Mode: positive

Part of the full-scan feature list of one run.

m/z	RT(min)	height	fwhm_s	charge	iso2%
101.012	14.43	1.4e1	4	-	-
140.994	14.43	5.7e1	3	-	-
146.977	14.43	1.5e1	3	-	-
566.559	14.43	1.4e1	5	-	-
618.583	14.43	1.4e1	5	-	-
506.454	14.43	1.3e1	5	-	-
291.898	14.43	1.0e1	6	-	-
241.882	14.44	2.1e1	8	-	-
554.566	14.44	1.1e1	6	-	-
355.277	14.45	2.0e1	4	-	-
144.987	14.45	1.3e1	5	-	-
758.563	14.46	1.0e1	4	-	-
125.970	14.46	1.0e1	5	-	-
141.982	14.47	4.1e1	5	-	-
562.535	14.47	1.5e1	3	-	-
630.604	14.47	1.2e1	4	-	-
620.601	14.48	1.4e1	5	-	-
541.177	14.48	1.4e1	5	-	-
604.590	14.48	1.3e1	3	-	-
110.017	14.49	1.8e1	15	-	-
550.536	14.49	1.3e1	8	-	-
602.574	14.49	1.0e1	3	-	-
648.647	14.49	1.2e1	5	-	-
501.350	14.49	1.1e1	3	-	-
102.127	14.49	1.1e1	4	-	-
186.982	14.50	3.8e1	19	-	-
590.561	14.51	1.3e1	7	-	-
142.992	14.52	2.2e1	9	-	-
100.012	14.52	2.2e1	17	-	-
156.996	14.52	1.3e1	6	-	-
141.984	14.53	4.9e1	10	-	-
367.188	14.53	1.9e1	3	-	-
639.150	14.53	1.1e1	4	-	-
112.517	14.54	3.7e1	94	-	-
182.967	14.54	3.3e1	10	-	-
524.520	14.54	1.4e1	13	-	-
715.197	14.54	1.2e1	9	-	-
311.261	14.54	5.5e1	6	-	-
574.518	14.54	1.1e1	3	-	-
270.093	14.55	3.5e1	6	-	-
648.623	14.55	1.5e1	8	-	-
453.769	14.55	1.2e1	4	-	-
778.539	14.56	3.1e1	7	-	-
501.335	14.56	1.8e1	6	-	-
526.527	14.56	1.3e1	4	-	-
650.667	14.56	1.3e1	9	-	-
541.196	14.57	2.8e1	7	-	-
608.614	14.58	2.2e1	6	-	-
241.887	14.58	2.0e1	4	-	-
117.967	14.58	1.1e1	2	-	-
145.955	14.59	2.6e1	24	-	-
144.984	14.59	1.5e1	5	-	-
620.621	14.59	1.2e1	4	-	-
100.955	14.60	1.1e1	12	-	-
311.256	14.60	5.8e1	5	-	-
270.097	14.60	4.7e1	14	-	-
568.586	14.60	1.6e1	4	-	-
548.516	14.60	1.5e1	4	-	-
466.256	14.61	4.6e1	7	-	-
580.589	14.61	1.6e1	6	-	-
527.236	14.61	1.4e1	7	-	-
634.632	14.61	1.4e1	4	-	-
182.963	14.62	2.9e1	8	-	-
498.508	14.63	1.3e1	5	-	-
140.997	14.64	4.2e1	11	-	-
245.881	14.64	3.0e1	9	-	-
101.072	14.64	2.1e1	16	-	-
582.589	14.64	1.7e1	6	-	-
158.960	14.65	1.7e1	6	-	-
562.539	14.65	1.5e1	7	-	-
413.273	14.65	1.2e1	5	-	-
144.987	14.65	1.4e1	6	-	-
610.623	14.65	1.3e1	9	-	-
142.993	14.66	2.4e1	8	-	-
594.591	14.66	1.6e1	6	-	-
518.468	14.66	1.3e1	5	-	-
448.255	14.67	5.5e1	10	-	-
165.994	14.67	1.8e1	3	-	-
138.981	14.67	1.1e1	5	-	-
271.097	14.68	2.1e1	9	-	-
564.538	14.68	2.0e1	4	-	-
637.300	14.69	5.4e1	5	-	-
480.462	14.69	1.4e1	5	-	-
637.309	14.70	4.8e1	5	-	-
290.610	14.70	1.8e1	11	-	-
483.278	14.70	1.7e1	7	-	-
617.420	14.70	1.6e1	6	-	-
494.474	14.70	1.6e1	5	-	-
241.884	14.70	1.5e1	3	-	-
453.783	14.70	1.5e1	5	-	-
687.125	14.70	1.0e1	9	-	-
576.544	14.71	1.8e1	10	-	-
449.249	14.71	1.5e1	4	-	-
468.445	14.71	1.2e1	8	-	-
732.437	14.71	2.4e1	3	-	-
529.387	14.71	2.4e1	10	1	-
534.503	14.71	1.7e1	8	-	-
541.184	14.72	3.8e1	5	-	-
529.377	14.72	2.3e1	9	-	-
578.572	14.72	2.1e1	7	-	-
290.605	14.72	1.9e1	5	-	-
615.401	14.72	1.8e1	6	-	-
632.601	14.72	1.3e1	5	-	-
338.340	14.72	1.3e1	4	-	-
466.262	14.73	5.2e1	8	-	-
508.483	14.73	2.0e1	14	-	-
590.567	14.73	1.8e1	11	-	-
467.258	14.74	2.0e1	5	-	-
731.434	14.75	4.1e1	11	-	-
223.992	14.75	2.1e1	7	-	-
620.620	14.75	1.8e1	4	-	-
295.890	14.75	1.3e1	6	-	-
509.472	14.75	1.0e1	3	-	-
145.954	14.76	2.8e1	7	-	-
618.605	14.76	1.8e1	6	-	-
610.624	14.76	1.6e1	4	-	-
256.913	14.76	1.5e1	7	-	-
532.478	14.76	1.4e1	2	-	-
540.192	14.76	2.7e1	11	-	-
538.535	14.76	2.2e1	10	-	-
726.470	14.76	1.4e1	10	-	-
548.528	14.77	2.1e1	4	-	-
578.558	14.77	1.8e1	3	-	-
599.411	14.77	1.6e1	9	-	-
649.644	14.77	1.1e1	6	-	-
182.963	14.78	3.3e1	5	-	-
496.485	14.78	2.9e1	5	-	-
594.595	14.78	2.0e1	6	-	-
622.622	14.78	2.0e1	7	-	-
927.251	14.78	1.1e1	6	-	-
186.983	14.79	3.7e1	12	-	-
286.908	14.79	1.9e1	3	-	-
568.583	14.79	1.8e1	6	-	-
494.466	14.79	1.7e1	4	-	-
537.526	14.79	1.3e1	4	-	-
561.510	14.79	1.0e1	4	-	-
552.554	14.80	2.5e1	12	-	-
522.506	14.80	2.2e1	5	-	-
149.025	14.80	1.2e1	5	-	-
498.500	14.80	1.1e1	6	-	-
483.263	14.81	1.6e1	6	-	-
506.473	14.82	1.8e1	10	-	-
311.262	14.82	4.7e1	5	-	-
779.525	14.82	2.4e1	8	-	-
732.443	14.82	1.6e1	8	-	-
480.465	14.82	1.5e1	4	-	-
313.906	14.82	1.3e1	3	-	-
591.562	14.82	1.2e1	5	-	-
506.251	14.83	3.6e1	4	-	-
624.652	14.83	1.4e1	3	-	-
625.636	14.83	1.3e1	6	-	-
691.455	14.83	1.2e1	3	-	-
543.189	14.84	1.7e1	4	-	-
648.637	14.84	1.6e1	3	-	-
369.259	14.84	1.4e1	6	-	-
619.592	14.84	1.2e1	8	-	-
685.106	14.84	1.1e1	5	-	-
688.677	14.84	1.1e1	5	-	-
541.190	14.85	4.5e1	7	-	-
448.252	14.85	3.8e1	16	-	-
165.990	14.85	2.5e1	6	-	-
302.979	14.85	2.1e1	9	-	-
110.017	14.85	1.6e1	7	-	-
874.513	14.85	1.3e1	5	-	-
620.610	14.86	2.2e1	6	-	-
284.910	14.87	3.8e1	9	-	-
223.989	14.87	3.8e1	13	-	-
510.490	14.87	2.8e1	9	-	-
271.093	14.87	2.3e1	3	-	-
873.522	14.87	1.9e1	2	-	-
581.572	14.87	1.4e1	4	-	-
678.694	14.87	1.1e1	4	-	-
270.274	14.87	1.0e1	4	-	-
623.640	14.87	1.3e1	4	-	-
270.096	14.88	3.6e1	16	-	-
778.534	14.88	3.5e1	27	-	-
594.588	14.88	2.7e1	7	-	-
520.482	14.88	2.6e1	13	-	-
494.476	14.88	2.5e1	5	-	-
138.977	14.88	2.0e1	3	-	-
582.608	14.88	1.8e1	7	-	-
182.192	14.88	1.6e1	9	-	-
549.527	14.88	1.2e1	7	-	-
666.666	14.88	1.2e1	4	-	-
578.565	14.89	2.7e1	7	-	-
582.592	14.89	2.2e1	4	-	-
580.573	14.89	2.2e1	10	-	-
594.599	14.89	2.2e1	6	-	-
468.454	14.89	2.0e1	5	-	-
574.537	14.90	2.1e1	10	-	-
536.518	14.90	2.1e1	4	-	-
522.494	14.90	2.1e1	5	-	-
558.506	14.90	1.3e1	8	-	-
114.013	14.90	1.3e1	19	-	-
547.496	14.90	1.1e1	4	-	-
610.627	14.91	1.9e1	4	-	-
449.264	14.91	1.9e1	3	-	-
644.618	14.91	1.4e1	4	-	-
245.882	14.92	4.3e1	8	-	-
508.485	14.92	2.5e1	5	-	-
666.694	14.92	1.8e1	4	-	-
595.609	14.92	1.5e1	4	-	-
679.669	14.92	1.1e1	4	-	-
568.576	14.93	2.0e1	9	-	-
544.476	14.93	1.6e1	4	-	-
484.502	14.93	1.4e1	7	-	-
620.619	14.93	2.5e1	9	-	-
510.501	14.93	2.5e1	15	-	-
546.504	14.93	1.8e1	12	-	-
686.498	14.93	1.7e1	6	-	-
676.676	14.93	1.6e1	3	-	-
500.504	14.93	1.5e1	6	-	-
591.547	14.93	1.4e1	6	-	-
113.964	14.93	1.3e1	4	-	-
506.252	14.94	3.7e1	3	-	-
534.495	14.94	2.4e1	6	-	-
582.592	14.95	2.5e1	3	-	-
578.556	14.95	2.4e1	3	1	-
529.232	14.95	2.3e1	3	-	-
100.959	14.95	2.3e1	7	-	-
632.607	14.95	2.1e1	5	-	-
687.123	14.95	1.8e1	6	-	-
137.965	14.95	1.4e1	7	-	-
572.509	14.95	1.3e1	5	-	-
312.261	14.95	1.0e1	5	-	-
182.965	14.96	4.1e1	11	-	-
142.988	14.96	3.6e1	12	-	-
524.519	14.96	3.0e1	7	-	-
576.548	14.96	2.5e1	9	-	-
496.480	14.96	2.5e1	6	-	-
588.545	14.96	1.9e1	2	-	-
674.657	14.96	1.8e1	4	-	-
313.903	14.96	1.4e1	7	-	-
670.605	14.96	1.4e1	5	-	-
540.189	14.96	1.4e1	7	-	-
685.132	14.96	1.2e1	4	-	-
466.260	14.97	2.6e1	3	-	-
508.479	14.97	2.6e1	3	-	-
590.569	14.97	2.4e1	5	-	-
538.541	14.97	2.3e1	5	-	-
662.646	14.97	2.2e1	5	-	-
482.468	14.97	1.8e1	2	-	-
158.961	14.97	1.2e1	5	-	-
245.878	14.98	4.7e1	4	-	-
602.562	14.98	2.0e1	13	-	-
593.588	14.98	1.5e1	9	-	-
628.567	14.98	1.3e1	5	-	-
229.141	14.98	1.1e1	5	-	-
247.884	14.98	1.1e1	3	-	-
622.631	14.98	2.5e1	4	-	-
607.592	14.98	2.2e1	6	-	-
102.506	14.98	1.5e1	10	-	-
609.184	14.98	1.4e1	3	-	-
569.584	14.98	1.2e1	5	-	-
633.624	14.98	1.1e1	3	-	-
642.591	14.98	1.1e1	3	-	-
258.913	14.98	1.0e1	4	-	-
539.191	14.99	5.3e1	5	-	-
156.990	14.99	2.2e1	7	-	-
494.801	14.99	1.8e1	5	-	-
492.447	14.99	1.8e1	5	-	-
650.653	14.99	1.7e1	4	-	-
686.651	14.99	1.6e1	4	-	-
542.554	14.99	1.5e1	3	-	-
652.677	14.99	1.4e1	4	-	-
504.454	14.99	1.4e1	5	-	-
124.961	14.99	1.0e1	5	-	-
506.261	15.00	3.9e1	4	-	-
662.638	15.00	1.6e1	4	-	-
470.462	15.00	1.6e1	3	-	-
640.132	15.00	1.2e1	3	-	-
295.890	15.00	1.1e1	6	-	-
142.989	15.01	3.5e1	4	-	-
608.613	15.01	3.1e1	6	-	-
453.786	15.01	3.0e1	7	-	-
522.495	15.01	2.5e1	4	-	-
564.551	15.01	2.4e1	7	-	-
616.578	15.01	1.7e1	4	-	-
767.452	15.01	1.6e1	7	-	-
182.192	15.01	1.2e1	11	-	-
103.959	15.01	1.2e1	10	-	-
245.881	15.02	4.7e1	4	-	-
580.586	15.02	2.8e1	7	-	-
779.533	15.02	2.8e1	6	-	-
636.643	15.02	2.4e1	4	-	-
568.571	15.02	2.4e1	4	-	-
467.269	15.02	2.3e1	15	-	-
313.909	15.03	1.8e1	10	-	-
526.528	15.03	1.7e1	3	1	-
715.189	15.03	1.4e1	5	-	-
608.606	15.04	3.1e1	6	-	-
498.509	15.04	2.2e1	7	-	-
599.427	15.04	2.0e1	6	-	-
339.160	15.04	1.4e1	4	-	-
495.474	15.04	1.1e1	7	-	-
548.516	15.04	2.7e1	3	-	-
314.276	15.04	2.7e1	7	-	-
117.960	15.04	2.6e1	6	-	-
508.495	15.04	2.5e1	5	-	-
555.579	15.04	1.5e1	5	-	-
591.566	15.04	1.2e1	6	-	-
634.619	15.05	2.9e1	6	-	-
146.984	15.05	1.9e1	6	-	-
676.666	15.05	1.8e1	8	-	-
572.524	15.05	1.4e1	5	-	-
704.698	15.05	1.3e1	7	-	-
506.253	15.06	3.7e1	4	-	-
138.979	15.06	2.9e1	6	-	-
606.604	15.06	2.7e1	4	-	-
554.556	15.06	2.6e1	5	-	-
482.475	15.06	2.2e1	4	-	-
158.966	15.06	2.1e1	5	-	-
518.472	15.06	1.9e1	7	-	-
468.453	15.06	1.7e1	6	-	-
536.513	15.07	3.2e1	10	-	-
559.385	15.07	2.4e1	3	-	-
466.255	15.07	1.8e1	5	-	-
554.432	15.08	3.5e1	7	-	-
534.504	15.08	3.0e1	11	-	-
604.571	15.08	2.8e1	4	-	-
630.599	15.08	2.2e1	15	-	-
480.454	15.08	2.1e1	5	-	-
637.644	15.08	1.6e1	8	-	-
661.638	15.08	1.3e1	9	-	-
543.204	15.09	3.4e1	8	-	-
735.467	15.09	3.0e1	5	-	-
686.644	15.09	1.4e1	6	-	-
735.477	15.09	3.0e1	7	-	-
524.520	15.09	2.8e1	6	-	-
618.594	15.09	2.8e1	10	-	-
648.638	15.09	2.3e1	3	-	-
537.508	15.09	1.9e1	4	-	-
485.294	15.09	1.8e1	4	-	-
581.590	15.09	1.7e1	3	-	-
540.186	15.09	1.5e1	7	-	-
142.991	15.10	5.1e1	41	-	-
562.534	15.10	4.5e1	8	-	-
100.959	15.10	3.5e1	8	-	-
542.209	15.10	2.7e1	7	-	-
578.574	15.10	2.4e1	6	-	-
314.282	15.10	2.0e1	3	-	-
580.211	15.10	1.2e1	6	-	-
511.496	15.10	1.2e1	8	-	-
522.507	15.11	2.7e1	5	-	-
156.992	15.11	2.4e1	9	-	-
644.608	15.11	2.2e1	11	-	-
649.652	15.11	1.7e1	10	-	-
656.609	15.11	1.4e1	6	-	-
927.233	15.11	1.4e1	3	-	-
187.985	15.11	1.3e1	7	-	-
101.009	15.12	4.1e1	34	-	-
110.018	15.12	2.7e1	17	-	-
624.634	15.12	2.1e1	5	-	-
113.515	15.12	1.8e1	13	-	-
369.283	15.12	1.8e1	3	-	-
525.510	15.12	1.7e1	6	-	-
617.576	15.12	1.7e1	20	-	-
498.504	15.12	1.7e1	3	-	-
215.891	15.12	1.1e1	4	-	-
590.554	15.13	2.8e1	9	-	-
256.914	15.13	2.6e1	16	-	-
518.465	15.13	1.6e1	3	-	-
580.200	15.13	1.3e1	5	-	-
634.628	15.14	2.6e1	4	-	-
560.508	15.14	2.5e1	5	-	-
244.884	15.14	1.8e1	8	-	-
301.142	15.14	1.5e1	8	-	-
470.465	15.14	1.2e1	4	-	-
682.137	15.14	1.2e1	7	-	-
539.191	15.14	3.3e1	6	-	-
574.528	15.14	2.7e1	11	-	-
482.459	15.14	2.6e1	3	-	-
520.481	15.14	2.6e1	6	-	-
596.614	15.14	2.5e1	7	-	-
532.477	15.14	2.3e1	12	-	-
146.981	15.14	2.3e1	3	-	-
560.386	15.14	1.9e1	3	-	-
644.622	15.14	1.9e1	6	-	-
687.154	15.14	1.2e1	5	-	-
246.879	15.14	1.1e1	3	-	-
540.437	15.14	1.1e1	7	-	-
245.882	15.15	4.5e1	15	-	-
117.962	15.15	2.9e1	25	-	-
660.642	15.15	2.5e1	6	-	-
494.472	15.15	2.2e1	6	-	-
113.962	15.15	1.8e1	5	-	-
111.832	15.15	1.2e1	4	-	-
165.992	15.16	5.1e1	15	-	-
594.584	15.16	3.1e1	3	-	-
100.960	15.16	3.0e1	5	-	-
600.540	15.16	2.1e1	4	-	-
101.964	15.16	1.6e1	22	-	-
304.978	15.16	1.4e1	3	-	-
536.516	15.17	4.1e1	6	1	-
548.517	15.17	3.2e1	3	-	-
638.660	15.17	2.3e1	4	-	-
674.656	15.17	2.0e1	8	-	-
619.590	15.17	1.9e1	5	-	-
691.471	15.17	1.2e1	4	-	-
101.507	15.18	4.8e1	38	-	-
